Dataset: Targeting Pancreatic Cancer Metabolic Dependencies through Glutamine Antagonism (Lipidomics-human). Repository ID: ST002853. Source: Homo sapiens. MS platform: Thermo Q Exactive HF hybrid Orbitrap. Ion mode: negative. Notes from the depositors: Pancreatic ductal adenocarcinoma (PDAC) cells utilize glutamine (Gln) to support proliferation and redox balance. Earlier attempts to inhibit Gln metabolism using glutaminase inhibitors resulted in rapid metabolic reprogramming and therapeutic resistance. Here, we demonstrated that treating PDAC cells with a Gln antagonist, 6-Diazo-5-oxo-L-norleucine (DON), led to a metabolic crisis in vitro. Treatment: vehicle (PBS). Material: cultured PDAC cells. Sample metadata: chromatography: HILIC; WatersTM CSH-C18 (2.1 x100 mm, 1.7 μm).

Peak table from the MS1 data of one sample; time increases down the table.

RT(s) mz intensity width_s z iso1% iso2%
1027 173.9566 2.0e4 39 - - -
1027 157.1223 2.0e4 89 - - -
1028 342.0435 4.9e4 13 1 11 -
1028 94.9625 4.7e4 26 - - -
1028 358.0090 3.1e4 15 1 13 -
1028 216.0506 2.5e4 13 - - -
1028 121.5369 2.2e4 15 - - -
1028 110.0233 1.8e4 14 - - -
1028 116.9043 1.8e4 21 - - -
1029 77.7800 1.9e4 10 - - -
1032 195.9052 7.5e4 168 - - -
1032 96.9761 6.3e4 38 - - -
1032 157.1225 1.9e4 114 - - -
1034 94.9963 5.6e4 17 - - -
1034 90.9861 5.5e4 17 - - -
1034 114.9355 3.4e4 24 - - -
1034 162.9592 2.9e4 26 - - -
1035 121.4900 2.0e4 8 - - -
1038 114.9365 3.9e4 14 - - -
1038 125.8989 2.8e4 10 - - -
1039 90.9542 5.0e4 17 - - -
1039 152.9170 2.1e4 22 - - -
1039 173.9569 1.8e4 48 - - -
1040 121.4901 2.2e4 10 - - -
1040 77.7791 1.9e4 11 - - -
1042 94.9631 6.8e4 29 - - -
1045 91.0055 1.9e4 53 - - -
1045 77.7568 1.9e4 8 - - -
1046 111.0075 1.8e4 37 - - -
1047 165.0188 2.0e4 50 - - -
1051 77.9685 2.7e4 395 - - -
1053 121.4885 2.0e4 10 - - -
1054 94.9629 7.3e4 35 - - -
1054 114.9355 3.7e4 49 - - -
1056 96.9761 6.9e4 23 - - -
1057 99.9244 2.2e4 43 - - -
1057 121.5352 2.2e4 6 - - -
1058 90.9544 5.5e4 17 - - -
1058 91.0051 2.0e4 40 - - -
1063 121.5362 2.1e4 10 - - -
